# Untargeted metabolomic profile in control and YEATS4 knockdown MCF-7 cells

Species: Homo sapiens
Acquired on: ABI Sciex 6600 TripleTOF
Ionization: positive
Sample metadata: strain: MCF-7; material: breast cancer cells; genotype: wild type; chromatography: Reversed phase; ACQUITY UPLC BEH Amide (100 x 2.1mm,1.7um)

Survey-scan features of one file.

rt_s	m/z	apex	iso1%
398	537.164	1.6e3	-
398	969.504	1.6e3	-
398	433.208	1.6e3	-
398	909.479	1.6e3	54
398	601.358	1.6e3	44
398	262.162	1.4e4	-
398	275.145	6.1e3	-
398	808.429	6.0e3	40
398	302.147	4.8e3	19
398	602.257	3.5e3	-
398	529.331	1.6e3	36
398	867.156	1.3e3	157
399	205.092	8.9e3	12
399	486.250	3.2e3	-
399	530.801	3.1e3	57
399	248.169	3.1e3	-
399	867.656	1.8e3	-
400	385.187	1.4e4	21
400	361.186	1.2e4	-
400	666.159	4.2e3	-
400	225.215	3.7e3	-
400	514.280	1.8e3	-
400	187.077	1.6e3	-
400	1000.893	1.6e3	-
400	243.051	1.4e3	-
401	375.129	6.2e3	-
401	244.174	4.6e3	-
401	250.997	4.0e3	-
401	575.241	2.9e3	-
401	432.236	2.1e3	-
402	458.291	4.3e3	-
402	328.125	2.8e3	-
402	475.279	2.6e3	-
402	693.334	1.6e3	49
402	1053.479	7.0e3	46
402	396.156	6.9e3	-
402	132.070	6.6e3	-
402	246.118	3.9e3	-
402	740.386	3.7e3	31
402	671.351	3.7e3	-
402	374.229	3.5e3	23
402	578.325	3.4e3	30
402	387.168	3.4e3	-
402	362.094	2.4e3	-
402	323.114	1.9e3	-
402	760.381	1.5e3	-
402	486.239	1.4e3	-
402	1135.478	1.3e3	-
403	310.100	1.4e4	-
403	315.092	1.3e4	-
403	112.053	5.8e3	-
403	403.210	3.4e3	-
403	304.072	3.4e3	-
403	292.113	3.0e3	-
403	495.121	2.8e3	-
403	113.003	2.6e3	-
404	452.062	5.8e3	-
404	391.198	5.8e3	-
404	556.295	2.4e3	28
404	338.080	2.4e3	-
404	292.116	2.1e3	-
404	504.046	1.7e3	-
404	550.147	1.4e3	-
404	111.059	1.3e3	-
405	370.067	1.4e4	-
405	695.162	1.0e4	33
405	470.163	7.4e3	23
405	521.122	7.1e3	22
405	282.130	7.0e3	24
405	347.022	4.0e3	-
405	468.112	3.9e3	-
405	272.099	3.6e3	-
405	857.990	3.4e3	-
405	587.142	2.6e3	-
405	439.236	2.1e3	-
405	717.144	1.9e3	-
405	248.105	1.8e3	-
405	264.119	1.7e3	-
405	374.082	1.7e3	-
405	744.038	1.6e3	-
405	602.361	1.4e3	-
405	858.485	1.4e3	-
405	192.038	1.3e3	-
405	431.091	5.8e3	-
405	458.245	4.6e3	-
405	977.176	4.6e3	27
405	556.300	3.6e3	98
405	488.259	3.3e3	-
405	371.329	2.6e3	-
405	386.033	2.4e3	-
405	329.169	2.0e3	-
405	291.077	1.9e3	-
405	347.582	1.8e3	-
405	260.125	1.7e3	-
405	425.223	1.6e3	-
406	631.101	9.8e3	33
406	433.220	5.6e3	-
406	752.103	3.4e3	-
406	191.073	3.3e3	-
406	798.181	2.9e3	-
406	647.066	2.7e3	-
406	1050.090	2.6e3	-
406	386.038	2.3e3	-
406	993.144	2.1e3	-
406	727.179	1.3e3	-
406	811.203	1.3e4	30
406	1029.165	6.1e3	31
406	915.212	4.0e3	41
406	572.094	3.3e3	-
406	694.156	3.2e3	-
406	741.158	2.6e3	-
406	930.645	2.1e3	-
406	920.181	1.8e3	74
406	274.982	1.6e3	-
407	826.077	1.3e4	24
407	325.056	1.2e4	12
407	610.271	5.0e3	-
407	371.158	3.1e3	-
407	213.024	2.7e3	-
407	292.995	2.0e3	-
407	421.080	1.7e3	-
407	389.170	1.6e3	-
407	69.035	1.5e3	-
408	646.068	1.2e4	-
408	98.063	8.4e3	-
408	97.031	7.1e3	-
408	109.032	6.7e3	-
408	831.028	5.3e3	-
408	1034.121	5.1e3	34
408	119.039	3.5e3	-
408	114.058	1.7e3	-
408	491.268	1.5e3	-
408	68.051	1.4e3	-
408	127.043	8.0e3	-
408	427.007	7.3e3	-
408	108.048	6.3e3	-
408	150.060	2.3e3	-
408	442.981	1.8e3	-
408	846.998	1.5e3	-
408	223.104	1.4e3	-
408	341.195	1.4e3	-
408	266.099	1.3e3	-
408	1051.089	1.3e3	-
409	551.172	3.1e3	31
409	262.113	2.3e3	-
409	652.080	1.9e3	-
409	780.137	1.7e3	-
410	1068.166	7.9e3	-
410	488.256	4.3e3	-
410	655.102	3.3e3	53
410	825.422	2.2e3	42
410	380.137	2.1e3	-
410	527.303	1.6e3	33
410	845.803	1.5e3	-
410	616.101	1.4e3	-
410	747.369	3.7e3	50
410	441.189	1.8e3	-
410	836.164	1.7e3	-
410	720.334	1.6e3	-
410	430.251	1.6e3	-
410	768.409	1.5e3	51
410	677.356	1.5e3	-
411	564.073	8.5e3	-
411	683.121	7.8e3	50
411	416.242	6.0e3	26
411	662.104	4.2e3	-
411	724.115	3.8e3	39
411	1006.711	3.7e3	82
411	444.112	2.2e3	-
411	645.331	2.2e3	-
411	690.144	2.1e3	34
411	622.087	2.0e3	-
411	544.260	1.8e3	-
411	290.094	1.7e3	-
411	371.071	1.7e3	-
411	529.084	1.7e3	-
411	769.631	1.6e3	80
411	361.084	1.5e3	-
411	663.099	1.3e3	-
412	234.095	1.3e4	20
412	580.038	6.6e3	22
412	675.133	5.4e3	53
412	768.125	5.3e3	-
412	769.130	4.5e3	28
412	80.976	3.3e3	-
412	1014.692	3.2e3	86
412	948.522	3.0e3	58
412	80.051	2.4e3	-
412	948.770	2.3e3	-
412	619.281	2.3e3	-
412	735.339	1.9e3	41
412	752.061	1.8e3	-
412	761.145	1.7e3	-
412	659.875	1.6e3	67
412	82.055	1.6e3	-
412	384.561	1.6e3	-
412	331.562	1.4e3	-
412	859.012	1.4e3	108
412	702.104	4.5e3	30
412	133.065	4.1e3	-
412	375.204	3.7e3	-
412	492.208	2.7e3	-
412	858.147	2.6e3	-
412	517.292	2.2e3	-
412	250.102	2.0e3	-
412	431.243	1.9e3	43
412	546.224	1.6e3	-
412	329.020	1.6e3	-
413	801.482	7.1e3	-
413	702.097	4.5e3	-
413	568.209	4.0e3	-
413	357.070	2.6e3	-
413	365.152	2.5e3	-
413	1033.206	2.5e3	63
413	554.145	2.4e3	-
413	536.185	2.0e3	-
413	708.111	1.9e3	-
413	880.144	1.8e3	-
413	408.120	1.5e3	-
413	387.214	1.5e3	-
413	358.137	6.5e3	-
413	218.158	4.1e3	-
413	756.424	3.9e3	80
413	404.231	3.6e3	-
413	185.083	3.1e3	-
413	412.155	2.7e3	-
413	688.130	2.5e3	-
413	74.062	2.2e3	-
413	767.127	2.2e3	-
413	365.155	2.0e3	-
413	1015.082	1.9e3	-
413	760.429	1.7e3	-
413	682.158	1.7e3	-
414	170.098	1.4e4	-
414	330.086	8.0e3	-
414	456.226	3.1e3	-
414	83.063	2.8e3	-
414	384.565	2.8e3	-
414	175.124	2.8e3	-
414	346.063	2.4e3	-
414	561.328	2.4e3	40
414	952.502	2.4e3	96
414	273.130	2.3e3	-
414	364.079	2.1e3	-
414	221.067	2.1e3	-
414	452.061	2.0e3	-
414	586.358	1.9e3	-
414	379.143	1.5e3	-
414	242.089	1.5e3	-
414	88.042	1.4e3	-
414	385.146	1.3e3	-
414	389.119	1.3e3	-
415	460.259	1.4e4	-
415	874.490	5.4e3	33
415	448.234	4.4e3	23
415	397.181	4.3e3	41
415	437.746	3.7e3	53
415	1010.176	2.5e3	-
415	468.114	2.2e3	-
415	995.528	2.2e3	-
415	472.260	2.1e3	-
415	531.156	1.8e3	-
415	419.206	1.7e3	-
415	195.010	3.8e3	-
415	497.080	2.6e3	-
415	994.773	1.3e3	148
415	572.299	1.3e3	-
416	988.197	5.5e3	29
416	671.089	3.2e3	-
416	268.113	2.7e3	-
417	649.107	1.1e4	21
417	97.031	8.9e3	-
417	180.093	7.2e3	-
417	216.022	6.9e3	-
417	536.102	6.2e3	-
417	558.084	4.3e3	-
417	194.039	3.7e3	-
417	519.147	3.6e3	30
417	875.190	3.1e3	54
417	619.099	3.0e3	-
417	227.075	2.8e3	-
417	303.190	1.5e3	-
417	1072.546	1.3e3	-
417	132.081	8.4e3	-
417	114.069	8.2e3	-
417	511.117	7.7e3	15
417	315.072	7.6e3	-
417	274.103	7.3e3	-
417	290.031	3.9e3	-
417	821.137	2.3e3	108
417	593.112	1.5e3	-
418	631.195	1.4e4	-
418	112.053	1.3e4	-
418	287.100	9.9e3	-
418	158.050	8.3e3	-
418	378.086	5.4e3	-
418	264.049	5.3e3	-
418	292.114	4.7e3	-
418	360.075	3.8e3	-
418	538.138	3.8e3	-
418	857.971	3.3e3	-
418	516.156	3.0e3	-
418	983.026	2.7e3	97
418	314.097	2.3e3	-
418	813.187	2.0e3	-
418	571.161	1.9e3	29
418	380.091	1.8e3	-
418	612.207	1.6e3	-
418	579.330	1.6e3	-
419	589.069	1.4e4	-
419	567.086	1.3e4	-
419	729.077	9.9e3	21
419	420.180	9.4e3	17
419	809.047	3.9e3	-
419	605.037	3.4e3	-
419	913.119	3.3e3	-
419	535.248	3.1e3	-
419	427.008	3.0e3	-
419	546.225	2.6e3	-
419	857.723	2.5e3	85
419	292.994	1.9e3	-
419	914.161	1.7e3	-
419	746.101	1.4e3	-
420	345.085	1.2e4	-
420	459.193	3.4e3	-
420	196.080	1.8e3	-
420	244.144	1.7e3	-
420	192.039	1.5e3	-
420	611.049	1.4e3	-
420	487.282	1.4e4	23
420	552.150	5.9e3	25
420	303.598	5.4e3	-
420	961.527	3.3e3	48
420	507.301	3.0e3	52
420	363.095	2.4e3	-
420	855.457	1.9e3	43
420	631.818	1.8e3	52
420	606.289	1.7e3	35
420	471.202	1.6e3	-
420	635.333	1.4e3	-
421	590.144	1.0e4	23
421	186.083	6.3e3	12
421	144.070	3.2e3	-
422	508.191	5.0e3	26
422	160.065	2.4e3	-
422	339.110	5.8e3	-
422	291.093	3.6e3	-
422	661.865	3.5e3	57
422	238.047	3.5e3	-
422	881.817	2.8e3	140
422	342.180	2.6e3	-
422	661.615	2.4e3	106
423	564.324	6.7e3	59
423	98.978	6.1e3	-
423	589.309	5.4e3	-
423	416.231	5.3e3	23
423	137.050	1.4e3	-
424	757.122	5.2e3	25
424	1127.645	4.9e3	53
424	275.182	4.7e3	-
424	647.386	3.7e3	31
424	361.094	3.7e3	33
424	83.063	3.6e3	-
424	606.117	2.4e3	30
424	575.316	2.1e3	61
424	377.067	1.9e3	-
424	290.158	1.9e3	-
424	265.121	1.6e3	-
424	517.271	1.4e3	-
424	929.575	1.4e3	-
425	330.086	1.3e4	-
425	343.248	1.0e4	19
425	818.418	6.3e3	87
425	264.111	4.0e3	-
425	217.115	2.7e3	-
425	358.136	2.6e3	-
425	93.047	2.5e3	-
425	401.231	2.3e3	-
425	88.024	2.0e3	-
425	1184.576	1.6e3	115
426	124.090	9.8e3	-
426	1187.112	4.5e3	127
426	1198.106	4.0e3	129
426	1005.846	3.8e3	-
426	400.246	3.1e3	-
426	1103.648	2.8e3	-
426	366.110	2.5e3	-
426	1196.132	2.2e3	-
426	387.214	2.2e3	-
426	928.569	2.2e3	90
426	1103.392	2.1e3	106
426	599.812	1.8e3	-
426	792.077	1.8e3	-
426	280.106	1.6e3	-
426	1104.149	1.4e3	-
426	289.172	1.3e3	-
426	586.261	7.0e3	-
426	324.058	5.9e3	-
426	1006.177	3.4e3	-
426	261.039	2.7e3	-
